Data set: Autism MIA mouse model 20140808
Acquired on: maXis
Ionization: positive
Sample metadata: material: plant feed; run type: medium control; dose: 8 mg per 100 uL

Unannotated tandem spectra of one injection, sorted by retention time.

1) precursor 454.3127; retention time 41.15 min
- strong, above 30% of base peak: 451.3202 / 454.3092
- medium, 10-30%: 128.9877 / 130.1197 / 155.8557 / 203.1250 / 217.1879 / 246.1636 / 285.2865 / 327.1531 / 354.2834 / 382.1730 / 386.9001 / 412.1388 / 447.4675 / 451.2241 / 452.2993 / 452.3373

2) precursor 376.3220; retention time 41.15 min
- strong, above 30% of base peak: 376.3186
- medium, 10-30%: 109.1031 / 122.0648 / 190.9648 / 216.1603 / 217.1498 / 222.1194 / 227.0254 / 234.1621 / 247.1288 / 257.2259 / 297.1622 / 301.9333 / 320.1649 / 353.0815 / 373.2901 / 374.2731 / 374.3504

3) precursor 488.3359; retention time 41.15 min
- strong, above 30% of base peak: 136.0622 / 183.1283 / 267.1642 / 353.2678 / 414.2437 / 485.3567 / 488.3352
- medium, 10-30%: 135.0849 / 217.1205 / 218.1680 / 249.1591 / 278.8763 / 318.2070 / 429.0480 / 433.2149 / 443.1696 / 485.7989 / 486.2950

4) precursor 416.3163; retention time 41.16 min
- strong, above 30% of base peak: 416.3124
- medium, 10-30%: 414.2657
- weak, below 10%: 111.1170 / 136.0737 / 137.0636 / 155.0843 / 181.0830 / 215.0999 / 279.1451 / 309.1504 / 320.8270 / 351.2375 / 353.2607 / 359.9801 / 369.2658 / 413.2974 / 413.4099 / 414.2963

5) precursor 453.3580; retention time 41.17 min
- strong, above 30% of base peak: 450.3736 / 451.3093 / 453.3523
- medium, 10-30%: 51.9107 / 71.9921 / 155.0719 / 181.9566 / 199.1560 / 200.9818 / 229.0977 / 353.2632 / 405.1853 / 413.2749 / 433.3246 / 434.3082 / 450.2955 / 450.3138 / 451.4265

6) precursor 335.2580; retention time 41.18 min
- strong, above 30% of base peak: 119.0836 / 154.9580 / 166.0536 / 179.1051 / 189.1686 / 211.0932 / 242.2565 / 252.8931 / 294.3401 / 321.3081 / 332.3609 / 333.1281 / 333.1628 / 333.2439 / 333.3351
- medium, 10-30%: 267.2063 / 319.9654 / 333.2063

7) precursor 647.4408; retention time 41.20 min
- strong, above 30% of base peak: 647.4324
- medium, 10-30%: 157.0994 / 198.8136 / 213.1149 / 226.9531 / 358.2084 / 397.2412 / 435.2327 / 643.5287 / 645.4640 / 645.5727 / 645.8470
- weak, below 10%: 146.1176 / 233.1767 / 252.2702 / 288.1927 / 553.8575 / 583.3019

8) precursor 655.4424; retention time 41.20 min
- strong, above 30% of base peak: 655.4416
- medium, 10-30%: 210.0887 / 235.1641 / 321.1581 / 325.2140 / 357.1890 / 369.1776 / 378.2671 / 414.1865 / 445.2734 / 460.3015 / 506.3496 / 621.4363 / 652.9078 / 653.3857 / 653.4567 / 653.5018 / 653.7822

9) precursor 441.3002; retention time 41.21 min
- strong, above 30% of base peak: 169.1045 / 371.1780 / 439.2406 / 439.3262 / 441.2962
- medium, 10-30%: 131.0741 / 138.0855 / 142.9422 / 189.0152 / 304.9887 / 361.2337 / 372.1716 / 373.1550 / 373.1934 / 402.2875 / 424.3185 / 426.3326 / 438.2711

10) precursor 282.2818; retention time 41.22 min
- strong, above 30% of base peak: 123.1150 / 133.9958 / 134.0977 / 223.1043 / 247.2473 / 250.1234 / 263.2346 / 265.2500 / 282.2858
- medium, 10-30%: 53.0373 / 107.0857 / 135.1194 / 163.1470 / 170.1251 / 207.2128 / 222.1517 / 239.1481 / 280.1688

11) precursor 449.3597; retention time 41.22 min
- strong, above 30% of base peak: 379.2825 / 380.2828 / 449.3580
- medium, 10-30%: 90.9861 / 107.1382 / 140.9965 / 149.0193 / 203.1048 / 215.1260 / 219.2236 / 281.7930 / 355.2220 / 381.2734 / 426.6858 / 445.0593 / 446.3484 / 447.2294 / 447.2751

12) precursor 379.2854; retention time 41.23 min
- strong, above 30% of base peak: 379.2820
- medium, 10-30%: 377.3208
- weak, below 10%: 150.0896 / 158.9572 / 183.0421 / 209.0867 / 278.7930 / 294.2888 / 318.1819 / 321.1690 / 333.2898 / 348.1912 / 348.3011 / 352.2707 / 353.1878 / 376.3187 / 377.2193 / 377.2496

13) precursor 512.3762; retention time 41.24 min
- strong, above 30% of base peak: 202.1213 / 379.2853 / 412.2845 / 496.3361 / 510.3439 / 510.8454 / 512.3697
- medium, 10-30%: 113.0521 / 159.1027 / 186.1252 / 195.1291 / 232.1180 / 290.2189 / 340.2669 / 352.2296 / 369.3154 / 395.2618 / 496.4230

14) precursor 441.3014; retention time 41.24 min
- strong, above 30% of base peak: 441.2970
- medium, 10-30%: 146.1128 / 162.0895 / 188.1195 / 256.1582 / 285.1217 / 315.1169 / 324.2560 / 353.2793 / 369.1320 / 383.1821 / 421.3864 / 425.3314 / 434.2998 / 439.1546 / 439.2757 / 439.3123 / 439.7967

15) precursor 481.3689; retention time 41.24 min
- strong, above 30% of base peak: 138.0366 / 195.1457 / 226.2197 / 254.9754 / 286.2243 / 305.8544 / 309.1013 / 318.0045 / 319.0375 / 437.2477 / 439.1546 / 441.2787 / 447.2652 / 456.8348 / 478.3680 / 479.2210 / 479.3419 / 481.3673

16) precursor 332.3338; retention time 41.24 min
- strong, above 30% of base peak: 144.0549 / 240.2689 / 284.1821 / 330.2794 / 332.3307
- medium, 10-30%: 156.1710 / 206.1607 / 235.1612 / 237.0315 / 286.1301 / 313.2660 / 316.2230 / 318.1357 / 330.0443
- weak, below 10%: 280.2727

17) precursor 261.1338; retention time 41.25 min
- strong, above 30% of base peak: 261.1300
- medium, 10-30%: 160.8687 / 202.1565 / 218.1179 / 242.2627 / 259.1272 / 259.1752 / 259.2109

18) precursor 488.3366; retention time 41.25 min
- strong, above 30% of base peak: 485.3785 / 488.3319
- medium, 10-30%: 109.0282 / 129.9906 / 186.9184 / 216.1396 / 264.2720 / 309.3147 / 351.2254 / 369.2543 / 386.1685 / 423.1970 / 467.3352 / 470.4102 / 471.4115 / 475.2931 / 477.4636 / 486.3642

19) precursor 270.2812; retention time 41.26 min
- strong, above 30% of base peak: 270.2775
- medium, 10-30%: 102.0894 / 107.0950 / 116.1109 / 134.0994 / 155.8058 / 238.1473 / 268.1523 / 268.2540
- weak, below 10%: 87.0846 / 149.0970 / 268.1953

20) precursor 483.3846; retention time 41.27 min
- strong, above 30% of base peak: 129.9917 / 188.1031 / 191.1102 / 229.1246 / 441.3022 / 480.4363 / 481.3655 / 483.3788
- medium, 10-30%: 244.1733 / 254.1184 / 269.1701 / 316.1520 / 379.2309 / 380.2929 / 422.1786 / 443.2737 / 458.3322 / 480.3633

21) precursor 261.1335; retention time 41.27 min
- strong, above 30% of base peak: 261.1333
- medium, 10-30%: 169.1071 / 173.1372 / 180.0806 / 201.1763 / 212.9059 / 243.1487 / 243.2325 / 244.7952 / 259.1174

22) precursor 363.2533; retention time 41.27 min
- strong, above 30% of base peak: 115.0572 / 234.1952 / 327.2101 / 361.2499 / 361.3300 / 363.2510
- medium, 10-30%: 85.0604 / 92.9527 / 153.0942 / 175.0004 / 227.9550 / 253.0701 / 271.7148 / 303.2302 / 308.2066 / 360.3724 / 361.1809 / 361.2443

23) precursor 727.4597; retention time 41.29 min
- strong, above 30% of base peak: 371.1607 / 372.1676 / 685.4954 / 686.4249
- medium, 10-30%: 243.1731 / 266.1565 / 333.2419 / 357.3012 / 372.2156 / 376.3170 / 393.2350 / 398.7563 / 430.1309 / 452.2922 / 685.4317 / 687.4296 / 723.4442 / 725.4631

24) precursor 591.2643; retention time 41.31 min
- strong, above 30% of base peak: 591.2587
- medium, 10-30%: 460.2295 / 505.2310 / 531.2284 / 531.2624 / 532.2529 / 533.2518 / 534.2603 / 589.4014 / 589.4248
- weak, below 10%: 225.1437 / 253.1394 / 279.2311 / 339.7179 / 473.2461 / 487.2523 / 566.3210 / 575.2986

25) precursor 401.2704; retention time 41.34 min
- strong, above 30% of base peak: 169.0267 / 215.1432 / 301.1450 / 399.2152 / 401.2661
- medium, 10-30%: 136.9262 / 149.1381 / 244.1046 / 247.2313 / 256.1386 / 265.2812 / 287.0892 / 311.2796 / 336.3389 / 362.2358 / 381.3170 / 384.3174 / 399.2784

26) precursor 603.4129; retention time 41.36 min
- strong, above 30% of base peak: 603.4059
- medium, 10-30%: 199.9844 / 216.0631 / 235.0919 / 274.1163 / 321.1327 / 324.2231 / 383.1861 / 411.1958 / 475.3831 / 535.3652 / 536.2998 / 589.4271 / 600.5028 / 601.3945 / 601.4263 / 601.4778
- weak, below 10%: 109.1027

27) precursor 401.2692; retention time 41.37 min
- strong, above 30% of base peak: 399.2047 / 399.3007 / 401.2646
- medium, 10-30%: 114.0926 / 181.1013 / 184.0791 / 200.1110 / 240.0969 / 270.2117 / 282.2201 / 283.2669 / 322.3564 / 324.2482 / 328.9893 / 360.1718 / 383.1834 / 399.2507 / 399.3544

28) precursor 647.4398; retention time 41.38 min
- strong, above 30% of base peak: 647.4330
- medium, 10-30%: 226.9479 / 333.1914
- weak, below 10%: 158.9661 / 186.9699 / 244.1607 / 248.1362 / 253.1111 / 264.2636 / 525.3486 / 577.3652 / 627.3901 / 630.4877 / 643.8673 / 644.5286 / 645.4117 / 645.4747 / 645.5865

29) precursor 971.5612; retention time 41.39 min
- strong, above 30% of base peak: 539.2410 / 615.2557 / 616.2530
- medium, 10-30%: 446.2138 / 540.2447 / 541.2465 / 969.6409
- weak, below 10%: 265.2750 / 334.7653 / 381.2902 / 490.2863 / 540.1682 / 613.8091 / 615.3414 / 617.2632 / 618.2640 / 649.9986 / 836.5582

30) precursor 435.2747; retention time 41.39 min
- strong, above 30% of base peak: 433.2866 / 433.3262 / 435.2730
- medium, 10-30%: 199.0042 / 202.1195 / 222.0597 / 226.9530 / 314.2769 / 352.2218 / 367.2844 / 387.1967 / 392.2264 / 397.3633 / 398.8997 / 403.2334 / 415.9408 / 432.3361 / 433.3560

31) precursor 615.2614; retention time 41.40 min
- strong, above 30% of base peak: 539.2422 / 612.4225 / 613.4411 / 615.2548
- medium, 10-30%: 226.1150 / 242.1264 / 309.2867 / 513.3107 / 540.2407 / 541.2445 / 542.2313 / 560.4349 / 595.4409 / 598.3273 / 608.7888 / 613.4091 / 613.4992 / 613.5879

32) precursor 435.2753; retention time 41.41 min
- strong, above 30% of base peak: 123.0378 / 164.9865 / 179.1077 / 197.0089 / 203.1276 / 216.1308 / 228.2014 / 282.1739 / 330.2032 / 379.1961 / 395.1431 / 404.4448 / 420.2846 / 425.5159 / 430.7878 / 432.1016 / 433.2310 / 433.2878

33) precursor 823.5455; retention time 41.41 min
- strong, above 30% of base peak: 139.0385 / 157.1269 / 175.1373 / 184.0733 / 197.1373 / 210.1839 / 216.1483 / 243.9558 / 369.3431 / 462.2880 / 467.2066 / 467.3437 / 470.3971 / 537.1118 / 640.5865 / 687.4702 / 820.5299 / 821.5880

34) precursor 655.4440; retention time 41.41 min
- strong, above 30% of base peak: 117.0413 / 299.2177 / 651.6533 / 653.4663 / 655.4359
- medium, 10-30%: 103.0402 / 180.0753 / 184.0714 / 270.2776 / 296.9459 / 339.2053 / 379.2775 / 445.3658 / 471.9730 / 487.3141 / 521.3631 / 651.5619 / 652.5757

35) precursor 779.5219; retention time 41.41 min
- strong, above 30% of base peak: 184.0733 / 611.4645 / 777.5464 / 779.5133
- medium, 10-30%: 124.9958 / 185.0729 / 196.1803 / 226.9502 / 257.1873 / 351.2150 / 412.2177 / 423.3103 / 498.1882 / 530.3572 / 732.5225 / 769.2650 / 776.5778 / 777.8226

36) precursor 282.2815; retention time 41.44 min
- strong, above 30% of base peak: 140.8691 / 149.1384 / 153.1632 / 158.0958 / 165.1680 / 197.1095 / 205.1937 / 210.1263 / 211.1366 / 212.0827 / 240.1344 / 240.2300 / 247.2404 / 247.2819 / 257.0280 / 262.1423 / 280.2495 / 282.2790

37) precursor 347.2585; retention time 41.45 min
- strong, above 30% of base peak: 347.2536
- weak, below 10%: 153.8582 / 214.2083 / 223.0748 / 233.0949 / 270.1960 / 276.9530 / 302.8947 / 303.7641 / 304.2080 / 307.2580 / 316.7397 / 329.2103 / 345.2065

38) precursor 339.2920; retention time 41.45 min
- strong, above 30% of base peak: 339.2917
- medium, 10-30%: 95.0838 / 135.1164 / 153.1239 / 163.1422 / 170.1019 / 204.1410 / 210.1840 / 238.1507 / 247.2413 / 248.2431 / 255.1152 / 265.2501 / 266.2319 / 276.7743 / 320.3107 / 337.2243 / 337.2815

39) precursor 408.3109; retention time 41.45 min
- strong, above 30% of base peak: 221.1743 / 250.1768
- medium, 10-30%: 125.0805 / 137.0779 / 178.1190 / 206.1522 / 220.1612 / 222.1727 / 236.1597 / 251.1711 / 251.1944 / 264.2656 / 266.1668 / 267.1869 / 336.7776 / 367.1897 / 393.3583 / 406.2230

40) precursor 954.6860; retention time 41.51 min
- strong, above 30% of base peak: 184.0715 / 329.2067 / 339.2788 / 396.2670 / 414.2476 / 469.0137 / 476.3389 / 490.2430 / 529.3687 / 595.3200 / 597.3095 / 603.7157 / 697.2782 / 737.4946 / 775.5228 / 801.3234 / 891.5145 / 951.6814

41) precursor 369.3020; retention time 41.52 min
- strong, above 30% of base peak: 369.2976
- medium, 10-30%: 130.0652 / 147.0087 / 186.0901 / 202.2387 / 207.1329 / 231.9698 / 256.2635 / 257.2227 / 259.1370 / 278.2389 / 317.8133 / 326.1286 / 333.9331 / 340.3386 / 351.8456 / 367.1532 / 367.2385

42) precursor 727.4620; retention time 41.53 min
- strong, above 30% of base peak: 371.1613 / 725.4797
- medium, 10-30%: 169.0815 / 287.1709 / 343.1513 / 372.1765 / 376.3068 / 445.2320 / 446.2903 / 571.4410 / 601.4164 / 610.8966 / 613.4703 / 685.4384 / 685.5081 / 687.4406 / 724.4426 / 725.6706

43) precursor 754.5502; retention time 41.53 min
- strong, above 30% of base peak: 333.2102 / 752.3525 / 752.5540 / 754.5457
- medium, 10-30%: 107.0861 / 135.0080 / 146.1226 / 199.0888 / 244.1519 / 263.1450 / 286.9822 / 383.2430 / 390.8930 / 397.2634 / 413.2646 / 727.7080 / 737.5706 / 738.5432

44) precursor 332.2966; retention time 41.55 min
- strong, above 30% of base peak: 122.0998 / 330.2968 / 332.2972
- medium, 10-30%: 105.0792 / 129.0079 / 177.0535 / 228.2285 / 240.2744 / 250.8980 / 270.2809 / 275.1255 / 275.8253 / 290.1714 / 330.1021
- weak, below 10%: 240.2053 / 300.2247 / 329.0730

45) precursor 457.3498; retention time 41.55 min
- strong, above 30% of base peak: 98.0605 / 125.0137 / 130.1536 / 134.9993 / 144.0716 / 156.0120 / 186.9837 / 202.1084 / 254.2232 / 419.3515 / 422.3259 / 434.1382 / 439.3338 / 455.2632 / 455.3040 / 457.3495
- medium, 10-30%: 112.8576 / 455.4033

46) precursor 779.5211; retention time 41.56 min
- strong, above 30% of base peak: 149.0631 / 163.0506 / 184.0731 / 283.0198 / 325.8697 / 585.3600 / 760.1844 / 777.5549
- medium, 10-30%: 129.0961 / 147.0206 / 187.1523 / 287.1909 / 393.2871 / 423.2256 / 597.4909 / 641.5333 / 741.2530 / 775.5105

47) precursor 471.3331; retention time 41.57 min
- strong, above 30% of base peak: 469.3197 / 469.3861 / 471.3300
- medium, 10-30%: 116.0492 / 137.0125 / 172.1180 / 188.1085 / 221.0975 / 223.1191 / 227.1808 / 270.1957 / 285.1450 / 417.0652 / 456.9577 / 457.3660 / 468.3091 / 468.3371 / 469.2475

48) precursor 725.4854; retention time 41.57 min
- strong, above 30% of base peak: 371.1628 / 685.4343 / 725.4767
- medium, 10-30%: 127.0723 / 198.0515 / 331.2122 / 369.2111 / 686.4368 / 721.5750 / 722.4994 / 722.5707
- weak, below 10%: 167.0956 / 202.1167 / 347.2896 / 400.2396 / 402.2596 / 425.2408 / 656.4812

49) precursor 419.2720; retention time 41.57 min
- strong, above 30% of base peak: 196.1777 / 202.1168 / 361.1894 / 417.3235 / 419.2706
- medium, 10-30%: 84.8807 / 203.1473 / 217.1386 / 225.1111 / 290.1678 / 319.1971 / 342.1346 / 351.2222 / 359.2103 / 369.0438 / 402.2237 / 403.2390 / 404.2445

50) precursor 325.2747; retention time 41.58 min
- strong, above 30% of base peak: 119.9881 / 123.1150 / 125.0959 / 142.1870 / 150.9997 / 164.1520 / 200.1085 / 216.9472 / 217.1465 / 225.0991 / 237.1079 / 242.1417 / 243.1176 / 279.2412 / 285.2793 / 309.1326 / 323.2216 / 323.3109

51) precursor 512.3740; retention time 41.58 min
- strong, above 30% of base peak: 130.0650 / 158.9635 / 202.1179 / 203.1275 / 215.1347 / 379.2804 / 496.3304 / 510.3388 / 510.8483 / 512.3708
- medium, 10-30%: 129.9879 / 175.1029 / 328.2276 / 429.2450 / 448.4349 / 469.3295 / 478.3328 / 495.9796

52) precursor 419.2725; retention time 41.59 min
- strong, above 30% of base peak: 419.2699
- medium, 10-30%: 160.1051 / 188.1076 / 200.1073 / 202.1189 / 217.1320 / 218.1499 / 281.0854 / 293.1261 / 332.1574 / 348.1870 / 350.1159 / 354.2964 / 361.1888 / 416.3139 / 417.2861
- weak, below 10%: 127.0633 / 341.2749

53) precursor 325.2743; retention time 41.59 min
- strong, above 30% of base peak: 201.1113 / 261.2250 / 268.2212 / 325.2720
- medium, 10-30%: 135.1170 / 146.0646 / 188.1084 / 192.0984 / 202.1393 / 211.0467 / 211.0987 / 211.1421 / 215.1317 / 238.2300 / 240.1405 / 278.8956 / 299.2876 / 300.0486

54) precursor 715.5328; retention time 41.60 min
- strong, above 30% of base peak: 226.9525 / 237.1384 / 288.1857 / 312.8644 / 315.8760 / 349.4017 / 359.1310 / 359.2743 / 381.2784 / 459.2733 / 503.3818 / 613.4739 / 647.6730 / 711.4150 / 713.4350 / 713.4545 / 713.4714 / 715.5278

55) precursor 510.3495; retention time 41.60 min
- strong, above 30% of base peak: 175.1160 / 187.0950 / 216.1378 / 217.0878 / 218.1528 / 296.2067 / 301.2072 / 363.9718 / 364.1843 / 367.3072 / 371.2516 / 394.2654 / 443.2147 / 460.3822 / 494.3550 / 507.3414 / 508.3666 / 510.3560

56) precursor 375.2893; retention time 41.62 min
- strong, above 30% of base peak: 375.2873
- medium, 10-30%: 83.9614 / 150.1186 / 164.0296 / 185.8211 / 263.1669 / 266.2508 / 308.2691 / 333.2674 / 355.2553 / 358.7088 / 369.2651 / 372.2292 / 373.1611 / 373.2259 / 373.2968
- weak, below 10%: 307.1701 / 373.3929

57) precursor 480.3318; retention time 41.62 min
- strong, above 30% of base peak: 116.0523 / 441.1381 / 477.3532 / 478.3434 / 480.3351
- medium, 10-30%: 94.0642 / 140.1451 / 173.1214 / 191.1099 / 207.0991 / 225.1138 / 235.1242 / 309.1812 / 344.7328 / 439.1395 / 442.1223 / 455.4025 / 478.3951

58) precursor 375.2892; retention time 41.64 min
- strong, above 30% of base peak: 236.9852 / 275.1218 / 282.2036 / 329.2566 / 373.1970 / 375.2863
- medium, 10-30%: 156.1385 / 221.9322 / 300.3655 / 309.1393 / 320.8157 / 332.2951 / 332.8682 / 336.1385 / 353.8061 / 356.2495 / 361.3091 / 372.2831

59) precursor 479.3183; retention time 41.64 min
- strong, above 30% of base peak: 140.1428 / 211.0409 / 212.1084 / 212.1489 / 218.1528 / 225.1169 / 285.0205 / 355.1130 / 404.3083 / 411.2888 / 427.3513 / 430.2879 / 439.1309 / 440.1340 / 441.1248 / 458.3828 / 477.2673 / 477.3554

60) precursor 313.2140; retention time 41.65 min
- strong, above 30% of base peak: 311.2550 / 313.2140
- medium, 10-30%: 75.9552 / 109.9354 / 173.0821 / 188.1122 / 195.1149 / 200.1083 / 203.1330 / 206.8892 / 293.2112 / 296.1338 / 298.2115 / 299.2291 / 311.0622 / 311.1499
- weak, below 10%: 159.0799 / 311.2025

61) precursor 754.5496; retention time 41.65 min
- strong, above 30% of base peak: 184.0716 / 226.9499 / 232.7484 / 245.1437 / 282.8387 / 365.2288 / 373.1701 / 373.2008 / 379.2692 / 384.7968 / 396.0089 / 400.0126 / 401.9243 / 501.3578 / 627.2902 / 751.5099 / 752.5230 / 754.5471

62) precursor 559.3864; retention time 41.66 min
- strong, above 30% of base peak: 559.3836
- weak, below 10%: 116.0664 / 182.0799 / 199.0997 / 202.1168 / 242.1511 / 275.1484 / 285.0175 / 299.1331 / 417.2563 / 497.4470 / 501.3984 / 506.5511 / 531.3836 / 541.2313 / 557.2892 / 557.3753 / 557.4338

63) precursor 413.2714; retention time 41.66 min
- strong, above 30% of base peak: 413.2707
- medium, 10-30%: 154.0876 / 269.1767 / 301.1833 / 303.2402 / 319.3109 / 343.2024 / 344.2570 / 349.0526 / 364.6668 / 370.0227 / 371.1623 / 372.1660 / 375.2520 / 409.4761 / 410.2795 / 411.2489 / 411.3008

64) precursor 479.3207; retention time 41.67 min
- strong, above 30% of base peak: 116.0541 / 117.1252 / 137.0964 / 143.0207 / 172.1148 / 286.2141 / 399.9294 / 439.1312 / 441.1406 / 477.2182 / 477.3470 / 477.3977 / 479.3161
- medium, 10-30%: 186.1279 / 188.1031 / 311.2204 / 441.2868 / 476.3384

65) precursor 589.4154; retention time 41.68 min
- strong, above 30% of base peak: 533.2508
- medium, 10-30%: 91.0545 / 267.1896 / 367.2503 / 447.2242 / 459.2048 / 460.2254 / 461.2253 / 473.2240 / 534.2607 / 563.4758 / 565.2785 / 587.4154
- weak, below 10%: 231.0979 / 243.2108 / 443.2486 / 487.2534 / 549.2680

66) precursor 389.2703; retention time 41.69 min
- strong, above 30% of base peak: 91.0601 / 109.0468 / 153.0031 / 155.9125 / 163.1140 / 208.1156 / 213.1671 / 219.0351 / 290.1576 / 317.1748 / 336.1943 / 389.2654
- medium, 10-30%: 48.0514 / 118.1196 / 226.2794 / 329.2532 / 334.2088 / 387.2519

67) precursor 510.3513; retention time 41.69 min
- strong, above 30% of base peak: 188.1085 / 202.1153 / 216.1391 / 241.1524 / 242.1607 / 264.1748 / 296.1990 / 340.2623 / 385.2580 / 397.2660 / 439.1486 / 441.1357 / 507.3203 / 507.3532 / 508.4059 / 508.5718 / 510.3542
- medium, 10-30%: 350.2612

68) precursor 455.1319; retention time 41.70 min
- strong, above 30% of base peak: 109.0281 / 125.0225 / 156.1460 / 158.1156 / 215.9114 / 287.0255 / 319.1473 / 328.2831 / 353.1146 / 354.2741 / 358.2121 / 411.2891 / 413.2680 / 423.2457 / 452.1744 / 452.2759 / 452.3544 / 453.2954

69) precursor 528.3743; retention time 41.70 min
- strong, above 30% of base peak: 328.2182 / 400.2491 / 512.3333 / 513.3347
- medium, 10-30%: 121.0602 / 218.1163 / 218.1225 / 242.1139 / 326.2358 / 328.2434 / 382.0091 / 384.2242 / 395.2456 / 512.3825 / 525.3242 / 526.3242 / 526.3824 / 526.5346

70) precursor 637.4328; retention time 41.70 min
- strong, above 30% of base peak: 158.9646 / 637.4271
- medium, 10-30%: 293.2182 / 337.2810 / 393.0738 / 438.2877 / 467.1671 / 468.0746 / 471.1995 / 490.8018 / 499.4050 / 500.3433 / 573.3292 / 606.8859 / 623.4409 / 634.4724 / 634.8962 / 635.5731

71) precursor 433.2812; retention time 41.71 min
- strong, above 30% of base peak: 226.9512 / 431.3206 / 433.2749
- medium, 10-30%: 137.1057 / 153.0672 / 157.0272 / 158.9618 / 161.0832 / 208.0641 / 213.0134 / 214.9919 / 281.6896 / 311.2976 / 363.2136 / 369.2962 / 391.2307 / 393.2949 / 402.7266

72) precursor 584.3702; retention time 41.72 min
- strong, above 30% of base peak: 60.9131 / 175.1109 / 181.8921 / 190.1107 / 260.1976 / 303.2268 / 318.0931 / 325.2201 / 409.3459 / 431.2296 / 438.3254 / 499.3608 / 547.8497 / 553.4645 / 581.5308 / 582.4030 / 582.5817 / 584.3669

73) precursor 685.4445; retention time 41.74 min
- strong, above 30% of base peak: 615.4329 / 681.4545 / 683.4375 / 685.4383
- medium, 10-30%: 165.1272 / 207.1386 / 214.1414 / 235.1461 / 247.1725 / 301.2044 / 311.1997 / 389.3451 / 392.0065 / 440.1683 / 456.9499 / 510.3459 / 541.8382 / 681.7983

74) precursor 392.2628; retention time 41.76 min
- strong, above 30% of base peak: 53.9802 / 108.0428 / 149.0244 / 158.1109 / 163.1102 / 213.1704 / 275.1356 / 295.1872 / 322.2395 / 329.2104 / 336.1955 / 337.2064 / 338.1991 / 362.2131 / 389.2609 / 390.2739 / 392.2597
- medium, 10-30%: 141.0936
